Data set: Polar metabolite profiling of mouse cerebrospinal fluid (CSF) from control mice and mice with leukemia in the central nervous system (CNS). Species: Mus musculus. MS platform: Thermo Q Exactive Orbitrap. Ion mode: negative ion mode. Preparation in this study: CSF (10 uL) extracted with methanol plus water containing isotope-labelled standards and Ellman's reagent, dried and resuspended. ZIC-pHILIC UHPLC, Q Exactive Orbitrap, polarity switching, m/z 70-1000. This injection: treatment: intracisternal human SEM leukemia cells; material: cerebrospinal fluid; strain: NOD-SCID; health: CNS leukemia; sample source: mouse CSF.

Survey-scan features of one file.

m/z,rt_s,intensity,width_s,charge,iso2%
134.007,338,3.0e6,10,-,-
88.107,338,3.0e6,33,-,-
174.002,339,3.0e6,14,-,-
243.985,340,6.0e5,8,-,-
87.995,341,4.8e6,86,-,-
258.092,341,4.6e6,14,-,-
201.021,341,3.3e6,19,-,-
88.108,341,2.1e6,25,-,-
395.016,342,2.4e6,29,-,-
257.872,343,4.3e6,8,-,-
232.986,343,3.1e6,7,-,-
177.979,343,2.5e6,11,-,-
256.974,343,2.3e6,5,-,-
198.002,343,2.3e6,16,-,-
261.989,343,2.3e6,5,-,-
588.040,343,2.1e6,6,-,-
154.996,344,5.0e6,8,-,-
198.015,344,4.8e6,14,-,-
257.869,344,4.5e6,4,-,-
124.987,344,3.4e6,6,-,-
257.959,344,2.6e6,6,-,-
322.989,346,2.4e6,5,-,-
270.043,346,2.2e6,5,-,-
294.055,346,2.1e6,7,-,-
561.992,346,1.6e6,5,-,-
689.027,346,1.5e6,11,-,-
399.960,346,1.3e6,5,-,-
82.996,347,1.2e6,6,-,-
395.183,350,2.0e6,6,-,-
395.008,350,4.2e6,16,-,-
259.046,350,1.3e6,6,-,-
394.878,350,1.3e6,5,-,-
278.998,350,1.3e6,6,-,-
348.012,350,1.3e6,10,-,-
244.008,350,1.2e6,10,-,-
108.004,350,9.9e5,11,-,-
80.965,352,3.3e6,17,-,-
306.055,352,1.8e6,8,-,-
94.996,352,1.3e6,6,-,-
416.947,353,2.3e6,46,-,-
241.036,353,1.9e6,17,-,-
394.762,354,2.8e6,7,-,-
273.006,354,1.5e6,10,-,-
247.063,355,4.5e6,11,-,-
94.981,355,3.9e6,25,-,-
243.990,355,9.7e5,6,-,-
270.062,355,8.7e5,8,-,-
594.979,355,5.7e5,25,-,-
335.017,356,1.3e6,13,-,-
395.023,356,7.5e5,7,-,-
245.030,357,3.0e6,27,-,-
197.977,357,2.4e6,6,-,-
319.003,357,1.8e6,23,-,-
88.107,357,9.4e5,11,-,-
274.000,357,6.4e5,6,-,-
275.041,357,6.1e5,6,-,-
130.087,358,1.5e6,13,-,-
136.040,358,1.4e6,137,-,-
246.067,358,1.3e6,8,-,-
146.046,358,8.9e5,10,-,-
333.019,358,7.9e5,5,-,-
394.756,360,2.8e6,6,-,-
625.952,360,2.4e6,56,-,-
201.992,360,1.4e6,6,-,-
258.091,360,7.8e5,6,-,-
278.999,360,6.9e5,3,-,-
123.056,362,1.1e6,13,-,-
243.990,362,6.4e5,6,-,-
395.995,363,1.8e6,3,-,-
273.006,365,1.2e6,14,-,-
323.982,365,7.3e5,14,-,-
812.923,366,3.6e6,57,-,-
586.993,366,9.2e5,24,-,-
588.040,366,7.0e5,10,-,-
271.046,366,5.2e5,5,-,-
89.027,368,2.9e6,8,-,-
153.992,368,2.1e6,19,-,-
139.023,368,6.7e5,10,-,-
98.994,368,5.4e5,6,-,-
230.008,368,5.4e5,4,-,-
237.062,368,4.8e5,10,-,-
260.987,369,5.1e6,4,-,-
426.938,369,4.7e6,3,-,-
233.982,369,2.0e6,3,-,-
395.016,369,1.7e6,3,-,-
395.941,369,1.7e6,14,-,-
306.967,369,1.6e6,18,-,-
813.925,369,1.3e6,19,-,-
154.996,369,1.3e6,6,-,-
168.984,369,9.6e5,13,-,-
246.067,369,9.1e5,21,-,-
258.091,369,7.1e5,3,-,-
271.035,369,6.7e5,5,-,-
138.002,369,6.2e5,11,-,-
257.871,369,6.0e5,7,-,-
278.999,369,5.7e5,11,-,-
323.062,369,5.4e5,5,-,-
395.169,371,1.9e6,6,-,-
197.977,371,9.4e5,16,-,-
115.004,371,8.1e5,11,-,-
364.999,371,6.7e5,11,-,-
160.062,371,5.2e5,6,-,-
395.061,371,4.7e5,3,-,-
316.041,372,2.0e6,33,-,-
145.014,373,5.2e6,29,-,-
246.023,373,1.9e6,13,-,-
626.954,373,8.0e5,13,-,-
395.031,373,7.2e5,5,-,-
247.046,373,6.9e5,4,-,-
303.053,374,8.8e5,14,-,-
277.019,374,4.8e5,17,-,-
689.027,375,5.7e5,30,-,-
178.992,376,4.8e6,10,-,-
426.938,376,4.6e6,3,-,-
260.987,376,3.8e6,4,-,-
98.743,376,3.7e6,14,-,-
148.994,376,3.5e6,10,-,-
395.995,376,2.1e6,15,-,-
345.002,376,1.7e6,3,-,-
89.002,376,1.0e6,29,-,-
353.975,376,1.0e6,5,-,-
395.023,376,9.6e5,3,-,-
257.871,376,9.0e5,4,-,-
305.971,376,7.9e5,4,-,-
417.951,376,5.2e5,6,-,-
133.014,376,4.2e5,8,-,-
245.015,377,3.6e6,41,-,-
154.058,377,2.6e6,21,-,-
99.009,377,1.8e6,52,-,-
321.064,377,1.3e6,14,-,-
566.979,377,1.1e6,18,-,-
154.996,377,1.1e6,10,-,-
336.065,377,1.0e6,4,-,-
201.088,377,9.8e5,19,-,-
203.083,377,6.4e5,11,-,-
263.058,377,4.5e5,14,-,-
255.233,377,4.5e5,11,-,-
166.015,377,4.2e5,10,-,-
217.020,379,1.7e6,30,-,-
148.044,379,9.3e5,19,-,-
160.062,379,7.3e5,16,-,-
148.033,379,5.8e5,52,-,-
556.983,379,4.3e5,8,-,-
100.040,381,2.6e6,51,-,-
761.970,381,6.9e5,16,-,-
122.025,381,6.2e5,32,-,-
297.883,381,5.7e5,50,-,-
83.014,381,5.5e5,6,-,-
154.051,382,4.7e5,6,-,-
230.067,382,4.0e5,5,-,-
89.027,384,4.6e6,16,-,-
289.038,384,2.2e6,32,-,-
141.019,384,2.1e6,16,-,-
89.002,384,1.2e6,10,-,-
221.012,384,1.2e6,6,-,-
261.049,384,4.6e5,3,-,-
152.985,384,4.4e5,8,-,-
364.999,384,4.3e5,6,-,-
245.039,385,2.6e6,64,-,-
286.920,385,1.4e6,56,-,-
726.996,385,8.8e5,10,-,-
333.019,385,8.5e5,7,-,-
394.878,385,8.5e5,4,-,-
394.909,385,7.0e5,7,-,-
568.981,385,5.8e5,3,-,-
237.062,385,5.4e5,9,-,-
89.036,385,4.9e5,6,-,-
199.991,385,4.2e5,11,-,-
159.030,387,3.5e6,24,-,-
171.005,387,2.8e6,29,-,-
395.170,387,9.5e5,4,-,-
275.058,387,8.2e5,28,-,-
203.037,387,8.1e5,8,-,-
585.013,387,5.5e5,16,-,-
322.687,387,4.1e5,11,-,-
627.948,387,4.0e5,16,-,-
71.014,388,3.1e6,30,-,-
91.029,388,2.9e6,52,-,-
187.049,388,2.0e6,8,-,-
245.047,388,8.8e5,25,-,-
214.053,388,8.2e5,27,-,-
295.885,388,7.3e5,24,-,-
166.055,388,6.3e5,11,-,-
146.018,388,6.0e5,21,-,-
114.024,388,5.9e5,29,-,-
198.041,388,5.7e5,43,-,-
89.047,390,1.4e6,21,-,-
221.012,390,1.3e6,4,-,-
337.042,390,1.0e6,37,-,-
288.041,390,5.1e5,22,-,-
127.015,390,5.1e5,33,-,-
509.015,390,4.3e5,8,-,-
329.069,390,4.3e5,10,-,-
82.030,390,4.1e5,24,-,-
582.019,391,1.2e6,30,-,-
247.046,392,6.1e5,14,-,-
219.068,392,5.9e5,11,-,-
89.032,392,5.1e5,6,-,-
237.125,392,4.7e5,13,-,-
291.073,392,4.2e5,11,-,-
89.002,393,1.2e6,8,-,-
187.049,395,2.3e6,6,-,-
458.903,395,1.2e6,52,-,-
157.062,395,7.7e5,17,-,-
253.093,395,5.4e5,16,-,-
142.051,395,4.6e5,21,-,-
128.035,396,4.5e6,84,-,-
161.009,396,3.1e6,32,-,-
187.033,396,9.5e5,17,-,-
261.079,396,9.2e5,6,-,-
235.046,396,8.3e5,27,-,-
288.918,396,6.5e5,47,-,-
335.079,396,5.3e5,16,-,-
216.056,396,4.2e5,6,-,-
243.032,398,3.0e6,34,-,-
260.046,398,4.4e6,29,-,-
163.061,398,3.5e6,21,-,-
172.025,398,2.6e6,30,-,-
115.021,398,2.2e6,35,-,-
217.053,398,1.7e6,33,-,-
359.080,398,1.5e6,25,-,-
141.019,398,1.3e6,5,-,-
98.025,398,1.3e6,48,-,-
201.058,398,1.0e6,35,-,-
287.058,398,9.6e5,27,-,-
391.071,398,8.5e5,11,-,-
242.036,398,8.0e5,22,-,-
139.051,398,7.0e5,24,-,-
403.069,398,6.9e5,37,-,-
217.036,398,5.9e5,8,-,-
192.998,398,5.0e5,16,-,-
169.015,398,4.2e5,11,-,-
75.009,400,3.8e6,29,-,-
189.046,400,1.5e6,25,-,-
221.012,401,1.6e6,5,-,-
351.979,401,9.5e5,8,-,-
122.991,401,9.2e5,16,-,-
277.996,401,8.7e5,4,-,-
395.172,401,6.1e5,8,-,-
260.981,401,5.3e5,6,-,-
230.990,401,4.5e5,3,-,-
428.933,401,4.4e5,10,-,-
277.074,403,1.3e6,14,1,-
394.916,403,7.3e5,4,-,-
243.099,403,5.2e5,12,-,-
89.030,403,4.8e5,10,-,-
143.035,403,4.2e5,6,-,-
179.056,404,1.2e6,75,-,-
89.022,406,1.5e6,5,-,-
187.049,406,1.3e6,6,-,-
319.085,406,5.7e5,17,-,-
89.027,408,3.4e6,17,-,-
243.062,408,3.0e6,16,-,-
460.901,408,6.6e5,17,-,-
244.066,409,4.4e5,11,-,-
395.073,409,4.2e5,5,-,-
168.013,411,6.0e5,46,-,-
273.977,411,5.3e5,3,-,-
395.996,411,4.9e5,5,-,-
270.102,411,4.4e5,31,-,-
120.999,411,4.3e5,14,-,-
221.067,412,7.8e5,14,-,-
333.064,412,5.8e5,29,-,-
173.001,414,4.5e5,10,-,-
155.010,417,2.4e6,32,-,-
213.982,417,1.1e6,37,-,-
178.044,417,5.7e5,46,-,-
123.902,417,4.9e5,33,-,-
288.044,419,4.0e5,24,-,-
792.940,420,4.6e6,6,1,-
229.987,420,4.0e6,3,-,-
426.938,420,3.6e6,3,1,-
583.016,420,1.5e6,4,-,-
122.991,420,1.3e6,6,-,-
568.983,420,1.2e6,21,-,-
321.985,420,1.1e6,3,-,-
275.980,420,8.7e5,3,-,-
148.994,420,8.1e5,30,-,-
317.033,420,7.7e5,18,-,-
277.996,420,7.2e5,3,-,-
303.975,420,6.7e5,3,-,-
309.985,420,6.1e5,4,-,-
273.976,420,6.0e5,4,-,-
395.995,420,5.9e5,8,-,-
271.027,420,5.7e5,19,-,-
261.981,420,5.1e5,3,-,-
233.048,420,4.4e5,8,-,-
365.037,422,3.0e6,20,-,-
306.064,422,7.4e5,14,-,-
435.079,422,5.1e5,24,-,-
287.041,423,3.2e6,27,-,-
173.001,423,8.2e5,11,-,-
369.008,423,7.1e5,10,-,-
134.046,423,6.3e5,19,-,-
421.064,423,4.5e5,18,-,-
280.104,425,6.2e5,16,-,-
451.074,425,6.6e5,16,1,-
397.026,426,4.3e5,22,-,-
201.026,427,2.3e6,25,-,-
355.053,428,9.8e5,11,-,-
217.083,428,6.3e5,8,-,-
403.089,428,6.0e5,14,-,-
178.072,428,5.6e5,10,-,-
351.075,429,4.5e6,12,1,-
350.078,429,1.1e6,12,-,-
411.043,429,6.7e5,13,-,-
344.031,429,5.3e5,14,-,-
430.018,430,1.7e6,16,1,-
279.053,430,1.4e6,9,1,-
290.069,430,1.4e6,6,-,-
306.053,430,1.4e6,11,-,-
334.059,430,9.5e5,16,-,-
288.054,430,6.9e5,19,-,-
392.101,430,5.4e5,6,1,-
266.999,430,5.2e5,5,-,-
217.003,430,4.9e5,19,-,-
88.040,430,4.8e5,13,-,-
359.024,430,4.7e5,11,-,-
327.057,431,4.4e6,4,1,-
122.086,431,3.9e6,21,-,-
369.014,431,2.6e6,4,-,-
116.072,431,2.6e6,19,-,-
345.028,431,2.5e6,10,-,-
112.012,431,6.8e5,21,-,-
206.067,431,5.7e5,16,-,-
391.089,431,4.6e5,14,-,-
473.075,431,4.5e5,5,-,-
465.070,433,2.0e6,10,-,-
403.069,433,5.7e5,13,-,-
464.073,433,4.4e5,10,-,-
187.073,433,4.2e6,8,-,-
507.081,433,3.0e6,5,1,-
116.035,433,2.9e6,40,-,-
247.046,433,2.2e6,24,-,-
379.070,433,2.0e6,5,-,-
313.057,433,2.0e6,8,-,-
175.013,433,1.8e6,22,-,-
362.042,433,1.7e6,17,-,-
290.057,433,1.6e6,5,-,-
433.080,433,1.6e6,17,-,-
389.074,433,1.6e6,13,1,88
169.018,433,1.5e6,8,-,-
539.008,433,1.3e6,5,1,-
349.059,433,1.1e6,6,-,-
258.062,433,1.1e6,11,-,-
364.058,433,1.1e6,5,-,-
169.062,433,1.0e6,13,-,-
247.063,433,1.0e6,3,-,-
421.080,433,1.0e6,8,-,-
359.044,433,8.4e5,6,-,-
237.062,433,8.2e5,13,-,-
386.974,433,8.0e5,6,-,-
451.091,433,7.3e5,6,-,-
142.051,433,6.8e5,83,-,-
315.053,433,6.7e5,8,-,-
218.067,433,6.4e5,5,-,-
375.075,433,6.3e5,4,-,-
172.062,433,6.3e5,19,-,-
447.060,433,6.2e5,23,-,-
227.068,433,5.9e5,4,-,-
434.063,433,5.8e5,6,-,-
184.025,433,5.7e5,17,-,-
288.073,433,5.6e5,6,-,-
181.062,433,5.5e5,13,-,-
286.057,433,5.2e5,13,-,-
378.075,433,5.1e5,3,-,-
506.083,433,5.1e5,5,-,-
283.046,433,5.0e5,11,-,-
270.062,433,4.7e5,5,-,-
366.018,433,4.6e5,6,-,-
230.067,433,4.5e5,6,-,-
407.065,434,4.2e6,5,1,-
588.041,434,1.5e6,7,-,-
406.069,434,1.4e6,6,-,-
463.091,434,1.0e6,6,-,-
234.062,434,1.0e6,6,-,-
368.983,434,8.1e5,10,-,-
347.063,434,7.8e5,11,-,-
334.022,434,6.0e5,17,-,-
385.090,434,5.1e5,13,-,-
322.123,434,4.6e5,10,-,-
146.046,435,5.0e6,10,-,-
329.019,435,4.9e6,4,-,-
133.014,435,4.3e6,14,-,-
730.993,435,3.9e6,6,-,-
155.046,435,3.5e6,11,-,-
319.048,435,3.3e6,6,-,-
300.073,435,3.2e6,6,-,-
435.060,435,3.2e6,6,1,-
246.030,435,3.1e6,5,1,32
292.011,435,2.8e6,9,-,-
165.067,435,2.5e6,30,-,-
151.051,435,2.5e6,13,-,-
364.070,435,2.4e6,5,1,-
557.019,435,2.1e6,5,-,-
315.073,435,2.0e6,8,-,-
393.049,435,2.0e6,13,-,-
259.046,435,1.9e6,7,-,-
401.040,435,1.8e6,5,-,-
389.054,435,1.8e6,7,-,-
